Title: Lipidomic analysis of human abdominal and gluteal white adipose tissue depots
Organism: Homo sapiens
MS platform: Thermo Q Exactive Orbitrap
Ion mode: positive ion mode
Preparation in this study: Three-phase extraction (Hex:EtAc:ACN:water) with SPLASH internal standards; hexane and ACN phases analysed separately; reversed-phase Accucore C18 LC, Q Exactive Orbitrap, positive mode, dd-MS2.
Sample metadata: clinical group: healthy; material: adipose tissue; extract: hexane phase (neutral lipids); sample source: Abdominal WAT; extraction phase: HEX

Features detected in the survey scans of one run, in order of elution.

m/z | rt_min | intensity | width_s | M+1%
321.2426 | 2.85 | 1.5e5 | 11 | -
428.3377 | 2.85 | 8.4e4 | 24 | -
485.1137 | 2.85 | 4.9e4 | 21 | -
601.4723 | 2.85 | 3.5e4 | 16 | -
690.4585 | 2.90 | 1.3e5 | 11 | -
480.1581 | 2.90 | 1.1e5 | 27 | -
384.3113 | 2.90 | 5.9e4 | 37 | -
509.8756 | 2.90 | 4.1e4 | 32 | -
304.1547 | 2.90 | 3.7e4 | 21 | -
463.1315 | 2.94 | 1.6e5 | 27 | 39
508.1897 | 2.94 | 7.5e4 | 24 | -
646.4542 | 2.94 | 6.0e4 | 69 | -
371.1018 | 2.94 | 5.9e4 | 19 | -
415.1064 | 2.94 | 5.5e4 | 88 | -
344.2433 | 2.94 | 4.7e4 | 53 | -
668.4688 | 2.94 | 4.6e4 | 48 | -
437.8757 | 2.94 | 3.4e4 | 19 | -
333.3002 | 2.98 | 1.9e5 | 113 | -
323.2220 | 2.98 | 1.5e5 | 13 | -
571.4615 | 2.98 | 1.3e5 | 139 | -
544.3857 | 2.98 | 1.1e5 | 11 | -
373.2753 | 2.98 | 3.7e4 | 32 | -
604.4429 | 3.03 | 2.4e5 | 13 | -
470.3511 | 3.03 | 1.1e5 | 104 | 63
558.9047 | 3.03 | 7.3e4 | 141 | -
688.5215 | 3.03 | 4.0e4 | 21 | -
526.4322 | 3.07 | 5.3e5 | 217 | 29
359.3718 | 3.07 | 1.3e5 | 53 | -
500.3593 | 3.07 | 1.1e5 | 16 | -
456.2305 | 3.07 | 7.0e4 | 40 | -
360.3629 | 3.07 | 5.5e4 | 19 | -
722.5059 | 3.07 | 3.9e4 | 29 | -
370.1289 | 3.07 | 3.4e4 | 51 | -
560.4166 | 3.12 | 4.5e5 | 11 | -
289.2741 | 3.12 | 1.4e5 | 96 | -
311.2565 | 3.12 | 1.1e5 | 118 | -
492.3643 | 3.12 | 1.1e5 | 99 | 59
411.1725 | 3.12 | 9.2e4 | 56 | -
356.3891 | 3.12 | 7.0e4 | 123 | -
351.3303 | 3.12 | 6.5e4 | 112 | -
297.2792 | 3.12 | 4.7e4 | 13 | -
722.5942 | 3.12 | 4.5e4 | 125 | -
362.2905 | 3.12 | 4.4e4 | 13 | -
508.3693 | 3.12 | 4.0e4 | 74 | -
380.3375 | 3.16 | 4.2e5 | 19 | 24
363.3107 | 3.16 | 1.7e5 | 16 | -
530.3699 | 3.16 | 1.3e5 | 11 | -
306.3003 | 3.16 | 7.3e4 | 77 | -
779.6590 | 3.16 | 4.8e4 | 104 | -
299.3506 | 3.16 | 3.9e4 | 24 | -
464.3591 | 3.21 | 1.2e6 | 536 | 26
703.5400 | 3.21 | 6.4e4 | 133 | -
369.3844 | 3.21 | 5.2e4 | 59 | -
668.5469 | 3.21 | 4.8e4 | 133 | -
516.3904 | 3.25 | 5.9e5 | 11 | 32
482.4059 | 3.25 | 5.9e5 | 233 | 26
336.3111 | 3.25 | 5.0e5 | 16 | 20
319.2846 | 3.25 | 4.9e5 | 16 | -
456.3326 | 3.25 | 1.8e5 | 11 | -
328.3578 | 3.25 | 1.0e5 | 185 | -
834.6149 | 3.25 | 5.4e4 | 160 | -
447.8446 | 3.25 | 4.4e4 | 104 | -
312.3628 | 3.30 | 4.4e5 | 529 | -
376.2699 | 3.30 | 1.7e5 | 11 | -
352.3213 | 3.30 | 1.4e5 | 16 | -
790.5891 | 3.30 | 9.9e4 | 195 | 48
655.4211 | 3.30 | 8.6e4 | 11 | -
747.5662 | 3.30 | 5.7e4 | 56 | -
548.3471 | 3.30 | 5.7e4 | 144 | -
356.2784 | 3.30 | 4.5e4 | 16 | -
728.4878 | 3.34 | 3.4e5 | 11 | 43
580.9175 | 3.34 | 7.3e4 | 117 | -
754.6543 | 3.34 | 7.0e4 | 265 | -
725.6127 | 3.34 | 6.7e4 | 208 | -
334.3316 | 3.34 | 5.1e4 | 32 | -
314.3421 | 3.34 | 5.0e4 | 37 | -
766.6924 | 3.34 | 4.9e4 | 19 | -
576.3778 | 3.34 | 4.2e4 | 32 | -
702.4948 | 3.38 | 1.1e6 | 13 | 50
284.3316 | 3.38 | 9.7e5 | 185 | 19
275.2584 | 3.38 | 4.0e5 | 16 | -
412.3061 | 3.38 | 1.7e5 | 11 | -
400.1820 | 3.38 | 1.2e5 | 265 | -
292.2848 | 3.38 | 1.1e5 | 19 | -
615.4872 | 3.38 | 1.0e5 | 155 | -
659.5140 | 3.38 | 8.5e4 | 153 | -
491.1126 | 3.38 | 7.8e4 | 182 | -
638.3095 | 3.38 | 7.0e4 | 91 | -
304.8960 | 3.38 | 7.0e4 | 254 | -
320.3162 | 3.38 | 6.4e4 | 43 | -
385.3791 | 3.38 | 6.0e4 | 54 | -
862.7858 | 3.38 | 5.8e4 | 157 | -
684.5761 | 3.38 | 4.7e4 | 59 | -
544.4224 | 3.38 | 4.1e4 | 24 | -
438.3796 | 3.43 | 7.6e5 | 139 | -
472.3640 | 3.43 | 6.4e5 | 13 | 31
315.2324 | 3.43 | 6.0e5 | 13 | -
267.1231 | 3.43 | 2.3e5 | 11 | -
721.3895 | 3.43 | 2.2e5 | 11 | -
700.4591 | 3.43 | 2.1e5 | 13 | -
514.8788 | 3.43 | 7.2e4 | 182 | -
427.3897 | 3.43 | 5.5e4 | 24 | -
269.1750 | 3.47 | 4.6e4 | 32 | -
287.2221 | 3.47 | 4.2e4 | 19 | -
337.2352 | 3.52 | 1.5e6 | 11 | -
360.3112 | 3.52 | 9.4e5 | 11 | -
332.2799 | 3.52 | 4.6e5 | 13 | -
372.1666 | 3.52 | 5.7e4 | 161 | -
836.7352 | 3.52 | 5.0e4 | 176 | -
901.8056 | 3.52 | 4.9e4 | 195 | -
585.4776 | 3.52 | 4.7e4 | 13 | -
528.4250 | 3.56 | 4.5e4 | 32 | -
611.5456 | 3.56 | 4.5e4 | 157 | -
428.3377 | 3.61 | 6.2e5 | 11 | 27
493.1230 | 3.61 | 5.4e4 | 38 | -
325.2724 | 3.61 | 4.7e4 | 32 | -
654.3328 | 3.65 | 6.7e5 | 190 | -
394.3533 | 3.65 | 5.8e5 | 110 | 12
421.3362 | 3.65 | 1.9e5 | 291 | -
637.3059 | 3.65 | 1.7e5 | 150 | -
485.3610 | 3.65 | 1.7e5 | 16 | -
430.3898 | 3.65 | 1.6e5 | 43 | -
427.3577 | 3.65 | 9.3e4 | 14 | -
426.3245 | 3.70 | 4.5e4 | 16 | -
440.4106 | 3.74 | 1.4e6 | 19 | 29
734.0206 | 3.74 | 5.7e4 | 32 | -
425.2306 | 3.88 | 1.5e6 | 11 | 25
271.1908 | 3.88 | 1.4e6 | 11 | 16
384.3113 | 3.88 | 3.2e5 | 13 | -
418.3172 | 3.88 | 2.8e5 | 11 | -
655.3362 | 3.88 | 2.4e5 | 193 | -
353.3420 | 3.88 | 2.2e5 | 13 | -
298.3473 | 3.88 | 1.6e5 | 419 | -
377.3267 | 3.88 | 1.3e5 | 204 | -
398.4000 | 3.88 | 1.0e5 | 13 | -
628.4994 | 3.88 | 9.3e4 | 139 | -
446.3485 | 3.88 | 7.9e4 | 91 | -
466.3634 | 3.88 | 4.9e4 | 48 | -
866.7784 | 3.88 | 4.4e4 | 16 | -
399.1786 | 3.92 | 5.6e5 | 470 | -
350.3269 | 3.92 | 3.3e5 | 131 | -
375.3222 | 3.92 | 3.2e5 | 179 | 20
370.3686 | 3.92 | 6.9e4 | 21 | -
486.3797 | 3.92 | 6.3e4 | 27 | -
374.0636 | 3.92 | 5.7e4 | 62 | -
311.9295 | 3.92 | 4.7e4 | 35 | -
256.2639 | 3.97 | 2.6e5 | 16 | -
368.2202 | 4.01 | 9.8e4 | 222 | -
510.4372 | 4.01 | 5.4e4 | 24 | -
624.4598 | 4.01 | 4.8e4 | 19 | -
358.3684 | 4.05 | 6.0e5 | 80 | 26
300.2901 | 4.05 | 5.0e5 | 518 | -
317.2691 | 4.05 | 2.8e5 | 8 | -
682.3641 | 4.05 | 2.8e5 | 171 | 40
429.2618 | 4.05 | 8.0e4 | 118 | -
476.3595 | 4.05 | 5.7e4 | 43 | -
672.5267 | 4.05 | 5.5e4 | 105 | -
545.4615 | 4.05 | 4.8e4 | 141 | -
514.3922 | 4.05 | 4.5e4 | 24 | -
337.2163 | 4.05 | 4.3e4 | 19 | -
384.2080 | 4.10 | 8.2e5 | 515 | 16
554.1770 | 4.10 | 5.0e5 | 21 | 47
371.1018 | 4.10 | 1.7e5 | 21 | -
408.2861 | 4.10 | 7.7e4 | 153 | -
540.4477 | 4.14 | 2.2e5 | 185 | -
518.3701 | 4.14 | 2.0e5 | 19 | -
584.4736 | 4.14 | 1.4e5 | 446 | 37
509.8756 | 4.14 | 4.7e4 | 24 | -
392.2654 | 4.19 | 2.0e5 | 219 | -
689.4929 | 4.19 | 1.6e5 | 113 | 75
627.5401 | 4.19 | 7.0e4 | 238 | -
513.0954 | 4.19 | 5.7e4 | 126 | -
496.4216 | 4.23 | 2.7e5 | 190 | 35
711.5058 | 4.23 | 1.4e5 | 43 | 74
466.4112 | 4.23 | 7.9e4 | 30 | -
420.2965 | 4.23 | 4.9e4 | 29 | -
645.4667 | 4.28 | 2.5e5 | 105 | 78
535.9031 | 4.28 | 2.2e5 | 121 | 41
505.8571 | 4.28 | 7.3e4 | 13 | -
452.3953 | 4.32 | 3.3e5 | 148 | 32
667.4797 | 4.32 | 2.2e5 | 102 | 66
314.3422 | 4.32 | 5.2e4 | 19 | -
513.8899 | 4.37 | 2.3e5 | 105 | -
733.5195 | 4.37 | 8.8e4 | 97 | -
476.3075 | 4.37 | 8.4e4 | 102 | -
280.8906 | 4.37 | 7.1e4 | 224 | -
680.4817 | 4.37 | 6.8e4 | 259 | -
780.6708 | 4.37 | 5.9e4 | 219 | -
370.1290 | 4.37 | 5.2e4 | 19 | -
521.3824 | 4.37 | 4.9e4 | 19 | -
601.4403 | 4.41 | 4.1e5 | 105 | 57
408.3691 | 4.41 | 3.7e5 | 67 | 25
623.4536 | 4.41 | 3.6e5 | 99 | 61
491.3751 | 4.41 | 2.8e5 | 129 | 58
284.8702 | 4.41 | 1.3e5 | 574 | -
391.3418 | 4.41 | 9.3e4 | 56 | -
663.4545 | 4.41 | 5.8e4 | 222 | -
482.8562 | 4.41 | 5.8e4 | 152 | -
488.3591 | 4.41 | 5.1e4 | 30 | -
459.2667 | 4.46 | 6.0e5 | 11 | -
579.4275 | 4.46 | 4.0e5 | 97 | 64
504.3239 | 4.46 | 3.5e5 | 11 | -
393.2903 | 4.46 | 1.8e5 | 16 | -
282.2796 | 4.46 | 1.1e5 | 115 | -
646.4711 | 4.46 | 6.7e4 | 19 | -
429.1227 | 4.46 | 5.8e4 | 35 | -
534.0534 | 4.50 | 1.6e5 | 75 | 59
474.3068 | 4.50 | 1.4e5 | 174 | -
431.8586 | 4.50 | 6.5e4 | 243 | -
296.2306 | 4.50 | 6.5e4 | 262 | -
557.4142 | 4.55 | 4.0e5 | 102 | 71
364.3426 | 4.55 | 3.9e5 | 16 | -
347.3160 | 4.55 | 2.4e5 | 14 | -
270.2796 | 4.55 | 1.4e5 | 43 | -
770.5508 | 4.55 | 1.4e5 | 86 | -
447.3484 | 4.55 | 1.4e5 | 104 | -
363.8709 | 4.55 | 7.1e4 | 206 | -
607.0962 | 4.55 | 7.1e4 | 30 | -
336.1291 | 4.55 | 7.0e4 | 70 | -
385.3791 | 4.55 | 6.4e4 | 24 | -
369.3845 | 4.55 | 6.0e4 | 40 | -
535.4013 | 4.59 | 4.1e5 | 121 | -
305.9125 | 4.59 | 1.5e5 | 465 | -
548.7291 | 4.59 | 1.3e5 | 91 | 57
385.2352 | 4.59 | 9.5e4 | 91 | -
505.0366 | 4.59 | 6.5e4 | 32 | -
363.2933 | 4.64 | 2.5e5 | 137 | 33
408.3092 | 4.64 | 1.6e5 | 94 | -
563.4043 | 4.64 | 1.3e5 | 80 | -
519.7125 | 4.64 | 8.8e4 | 62 | -
268.1993 | 4.64 | 6.2e4 | 21 | -
513.3883 | 4.68 | 3.6e5 | 94 | -
303.2898 | 4.68 | 3.4e5 | 13 | -
325.2719 | 4.68 | 1.3e5 | 16 | -
499.0797 | 4.68 | 6.6e4 | 203 | -
338.3422 | 4.68 | 6.2e4 | 48 | -
317.1153 | 4.68 | 5.4e4 | 16 | -
320.3162 | 4.73 | 1.6e5 | 13 | -
448.3640 | 4.73 | 1.2e5 | 16 | -
385.2751 | 4.73 | 6.2e4 | 97 | -
452.3379 | 4.73 | 6.2e4 | 62 | -
773.4874 | 4.73 | 5.9e4 | 16 | -
446.3483 | 4.73 | 5.8e4 | 27 | -
683.0006 | 4.77 | 1.4e5 | 81 | -
792.5645 | 4.77 | 1.1e5 | 72 | -
493.1226 | 4.77 | 7.4e4 | 24 | -
866.7785 | 4.77 | 6.0e4 | 21 | -
745.5881 | 4.77 | 5.6e4 | 16 | -
611.5453 | 4.77 | 5.0e4 | 32 | -
747.5350 | 4.82 | 5.0e5 | 86 | 44
770.0495 | 4.82 | 3.1e5 | 78 | -
469.3623 | 4.82 | 2.2e5 | 78 | 58
727.0260 | 4.82 | 1.3e5 | 70 | -
592.7552 | 4.82 | 9.2e4 | 48 | -
291.1954 | 4.82 | 6.7e4 | 48 | -
964.7149 | 4.82 | 6.6e4 | 54 | -
337.2165 | 4.82 | 6.1e4 | 21 | -
825.7728 | 4.82 | 5.8e4 | 16 | -
326.3057 | 4.86 | 2.1e5 | 11 | -
363.2522 | 4.86 | 1.9e5 | 19 | -
346.8807 | 4.86 | 1.0e5 | 478 | -
356.2791 | 4.86 | 1.0e5 | 51 | -
920.6890 | 4.86 | 7.5e4 | 99 | -
519.3751 | 4.91 | 3.3e5 | 24 | -
474.3132 | 4.91 | 3.2e5 | 11 | -
726.5248 | 4.91 | 3.0e5 | 83 | -
876.6631 | 4.91 | 1.1e5 | 83 | -
602.4270 | 4.91 | 7.7e4 | 37 | -
261.1115 | 4.91 | 7.6e4 | 24 | -
857.6004 | 4.91 | 6.7e4 | 32 | -
704.0102 | 4.95 | 8.5e5 | 78 | 14
362.2983 | 4.95 | 5.7e5 | 16 | 62
723.5892 | 4.95 | 3.1e5 | 16 | -
660.9871 | 4.95 | 1.9e5 | 70 | -
563.0698 | 4.95 | 1.7e5 | 70 | -
813.5740 | 4.95 | 1.6e5 | 54 | 78
832.6362 | 4.95 | 1.4e5 | 86 | -
577.7453 | 4.95 | 1.1e5 | 75 | 111
372.0664 | 4.95 | 6.3e4 | 105 | -
259.1329 | 4.95 | 6.1e4 | 13 | -
644.4957 | 4.95 | 5.8e4 | 21 | -
340.2847 | 4.99 | 2.9e5 | 13 | 44
548.3942 | 4.99 | 1.5e5 | 94 | -
431.3843 | 4.99 | 1.2e5 | 62 | -
466.4113 | 4.99 | 7.1e4 | 13 | -
509.8754 | 4.99 | 6.1e4 | 24 | -
791.5610 | 5.04 | 2.5e5 | 67 | 82
788.6102 | 5.04 | 1.6e5 | 86 | -
612.5045 | 5.04 | 1.1e5 | 105 | -
458.4212 | 5.04 | 1.1e5 | 19 | -
835.5863 | 5.04 | 1.1e5 | 83 | -
422.3847 | 5.04 | 8.0e4 | 78 | -
358.1509 | 5.04 | 7.3e4 | 219 | -
377.2693 | 5.04 | 7.0e4 | 13 | -
659.9839 | 5.08 | 1.2e6 | 75 | -
748.0363 | 5.08 | 4.7e5 | 81 | 18
769.5478 | 5.08 | 3.2e5 | 83 | -
519.0435 | 5.08 | 2.4e5 | 56 | -
533.7190 | 5.08 | 2.2e5 | 75 | -
638.9739 | 5.08 | 1.8e5 | 64 | -
395.3890 | 5.08 | 1.5e5 | 21 | -
744.5839 | 5.08 | 1.4e5 | 91 | -
412.4155 | 5.08 | 1.0e5 | 13 | -
1168.8516 | 5.08 | 9.6e4 | 64 | -
322.1864 | 5.08 | 6.6e4 | 11 | -
638.4725 | 5.13 | 5.6e5 | 75 | -
317.3053 | 5.13 | 1.9e5 | 32 | -
504.3677 | 5.13 | 1.6e5 | 35 | 94
674.4131 | 5.13 | 6.3e4 | 13 | -
725.5215 | 5.17 | 7.9e5 | 78 | 77
628.1957 | 5.17 | 7.4e5 | 16 | 61
340.3942 | 5.17 | 4.7e5 | 115 | -
616.9610 | 5.17 | 2.1e5 | 64 | -
568.4789 | 5.17 | 1.2e5 | 83 | -
477.0972 | 5.17 | 9.2e4 | 481 | -
378.3582 | 5.17 | 9.1e4 | 123 | -
298.3108 | 5.17 | 8.9e4 | 16 | -
797.7429 | 5.17 | 7.9e4 | 190 | -
357.3004 | 5.17 | 7.7e4 | 24 | -
285.2064 | 5.17 | 7.4e4 | 267 | -
371.3270 | 5.17 | 7.0e4 | 217 | -
736.6097 | 5.17 | 7.0e4 | 267 | -
372.1667 | 5.17 | 5.9e4 | 11 | -
703.5086 | 5.22 | 1.0e6 | 72 | 34
444.4417 | 5.22 | 2.4e5 | 32 | -
700.5578 | 5.22 | 1.3e5 | 97 | -
372.1364 | 5.22 | 1.1e5 | 473 | -
518.4060 | 5.22 | 1.0e5 | 208 | -
1169.8562 | 5.22 | 8.3e4 | 19 | -
279.1803 | 5.22 | 6.5e4 | 29 | -
901.8055 | 5.22 | 6.5e4 | 19 | -
572.9345 | 5.26 | 1.8e5 | 51 | -
656.5308 | 5.26 | 1.3e5 | 83 | -
270.9779 | 5.26 | 6.5e4 | 32 | -
681.4954 | 5.31 | 1.3e6 | 81 | 82
341.3976 | 5.31 | 1.2e5 | 129 | -
528.4270 | 5.31 | 6.2e4 | 19 | -
310.3107 | 5.35 | 3.6e5 | 24 | -
490.3754 | 5.35 | 9.4e4 | 121 | -
456.1413 | 5.35 | 8.3e4 | 283 | -
470.3507 | 5.35 | 6.8e4 | 27 | -
268.1992 | 5.35 | 6.0e4 | 43 | -
1036.7730 | 5.39 | 2.5e5 | 59 | 64
328.3213 | 5.39 | 1.7e5 | 153 | -
524.4530 | 5.39 | 1.2e5 | 102 | -
527.9054 | 5.44 | 1.0e6 | 67 | 39
978.6674 | 5.44 | 9.7e5 | 8 | 61
505.8924 | 5.44 | 8.0e5 | 64 | 39
441.8880 | 5.44 | 9.1e4 | 459 | -
836.7338 | 5.44 | 7.7e4 | 40 | -
500.3955 | 5.44 | 6.3e4 | 243 | -
992.7463 | 5.48 | 3.0e5 | 62 | -
356.9099 | 5.48 | 1.6e5 | 633 | -
499.0797 | 5.48 | 8.3e4 | 30 | -
879.7442 | 5.48 | 7.5e4 | 27 | -
507.1386 | 5.48 | 7.0e4 | 22 | -
479.3352 | 5.48 | 6.6e4 | 32 | -
571.9316 | 5.53 | 1.5e6 | 64 | -
803.5439 | 5.53 | 1.5e6 | 11 | 52
422.3270 | 5.53 | 1.2e6 | 16 | 33
454.2934 | 5.53 | 8.1e5 | 16 | 29
450.3584 | 5.53 | 4.3e5 | 46 | 33
948.7201 | 5.53 | 3.7e5 | 64 | 49
259.1544 | 5.53 | 3.6e5 | 526 | -
798.5907 | 5.53 | 2.7e5 | 14 | -
594.9478 | 5.53 | 2.2e5 | 51 | -
261.1489 | 5.53 | 2.1e5 | 22 | -
473.3246 | 5.53 | 2.0e5 | 16 | -
1124.8256 | 5.53 | 1.8e5 | 54 | 63
550.9215 | 5.53 | 1.6e5 | 64 | -
481.2555 | 5.53 | 1.5e5 | 22 | -
301.2934 | 5.53 | 1.4e5 | 339 | -
480.3693 | 5.53 | 1.3e5 | 27 | -
411.1725 | 5.53 | 8.7e4 | 24 | -
916.7966 | 5.53 | 8.3e4 | 16 | -
507.3673 | 5.53 | 8.3e4 | 86 | -
370.1286 | 5.53 | 8.1e4 | 16 | -
483.3775 | 5.58 | 1.1e6 | 62 | 52
378.2492 | 5.58 | 9.6e5 | 521 | -
840.6567 | 5.58 | 2.0e5 | 22 | 50
845.6123 | 5.58 | 1.8e5 | 14 | -
480.4268 | 5.58 | 1.7e5 | 67 | -
659.2880 | 5.58 | 1.2e5 | 56 | -
688.4989 | 5.58 | 1.2e5 | 22 | -
680.4811 | 5.58 | 7.9e4 | 19 | -
391.8297 | 5.58 | 7.1e4 | 390 | -
322.2721 | 5.58 | 6.0e4 | 30 | -
461.3640 | 5.62 | 5.4e5 | 64 | 48
904.6940 | 5.62 | 4.5e5 | 56 | 51
460.3067 | 5.62 | 3.0e5 | 59 | -
554.4794 | 5.62 | 2.7e5 | 11 | -
1080.7993 | 5.62 | 2.4e5 | 56 | 54
352.2463 | 5.62 | 2.1e5 | 257 | -
474.3797 | 5.62 | 1.6e5 | 123 | -
528.9084 | 5.62 | 1.2e5 | 54 | -
754.6545 | 5.62 | 9.2e4 | 302 | -
269.2479 | 5.62 | 9.1e4 | 318 | -
478.3367 | 5.62 | 9.0e4 | 48 | -
432.3326 | 5.62 | 8.2e4 | 59 | -
907.7762 | 5.62 | 8.1e4 | 27 | -
